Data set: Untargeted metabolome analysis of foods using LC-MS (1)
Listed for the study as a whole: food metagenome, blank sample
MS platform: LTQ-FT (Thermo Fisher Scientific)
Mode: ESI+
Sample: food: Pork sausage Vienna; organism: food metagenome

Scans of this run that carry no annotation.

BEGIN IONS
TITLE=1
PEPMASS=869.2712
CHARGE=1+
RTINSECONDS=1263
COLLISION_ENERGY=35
513.2631 18
527.2584 100
581.0861 22
600.8784 18
651.1243 13
722.3691 13
795.0919 82
809.3823 56
823.5773 85
END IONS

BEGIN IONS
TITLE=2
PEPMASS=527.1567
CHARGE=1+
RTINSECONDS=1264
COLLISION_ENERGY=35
203.0075 2
305.1331 6
347.2194 54
348.1560 4
365.1395 100
366.2038 9
407.1503 4
467.2406 32
468.2426 4
509.2493 15
510.2436 4
END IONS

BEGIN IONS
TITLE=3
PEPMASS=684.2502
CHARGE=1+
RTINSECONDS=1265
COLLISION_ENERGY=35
284.7088 19
429.2917 13
439.1407 37
486.9192 100
570.3625 11
635.2214 23
647.9025 48
666.3564 37
666.9611 67
END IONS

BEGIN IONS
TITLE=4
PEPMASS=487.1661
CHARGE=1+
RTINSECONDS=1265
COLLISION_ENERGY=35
163.0105 12
247.0047 3
265.0052 2
288.7509 24
307.0781 7
315.6761 12
324.9875 100
331.1387 2
337.0977 3
341.1965 5
349.2737 2
356.2992 2
358.4368 7
365.1042 4
366.7620 5
389.2105 26
390.3124 14
396.7916 20
404.1239 40
424.7487 3
427.4167 11
458.8051 6
469.2795 11
470.4405 2
475.3038 19
478.4702 18
END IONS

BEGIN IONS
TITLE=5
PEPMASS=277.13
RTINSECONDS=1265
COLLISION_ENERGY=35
109.9814 8
137.9209 3
156.0800 9
192.0503 3
210.1663 4
215.2323 11
231.1725 80
235.1652 9
259.1427 100
END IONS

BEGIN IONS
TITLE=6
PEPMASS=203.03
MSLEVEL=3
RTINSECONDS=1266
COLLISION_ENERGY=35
185.0624 100
END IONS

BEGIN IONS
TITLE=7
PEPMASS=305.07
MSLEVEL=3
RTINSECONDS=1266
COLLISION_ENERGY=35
184.8664 22
245.2318 100
287.1116 4
END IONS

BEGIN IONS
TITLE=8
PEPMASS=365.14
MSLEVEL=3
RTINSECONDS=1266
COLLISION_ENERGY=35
305.0432 77
331.1560 100
END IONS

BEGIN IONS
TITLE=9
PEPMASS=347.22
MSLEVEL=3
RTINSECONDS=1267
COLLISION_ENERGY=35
113.7486 100
END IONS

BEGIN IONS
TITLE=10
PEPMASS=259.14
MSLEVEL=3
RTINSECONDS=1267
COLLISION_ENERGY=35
192.0584 22
215.0684 72
231.1724 100
END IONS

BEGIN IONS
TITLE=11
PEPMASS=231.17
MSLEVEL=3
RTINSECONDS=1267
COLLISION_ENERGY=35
149.0962 5
159.4912 3
160.0925 37
172.0814 6
196.1399 4
213.0977 100
214.1587 96
END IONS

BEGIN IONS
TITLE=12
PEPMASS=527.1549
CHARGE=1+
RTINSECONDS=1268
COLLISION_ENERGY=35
203.0487 3
304.9672 2
347.2009 51
348.1771 3
365.2303 100
366.1529 7
407.3448 3
467.2145 42
468.2169 6
509.2551 17
END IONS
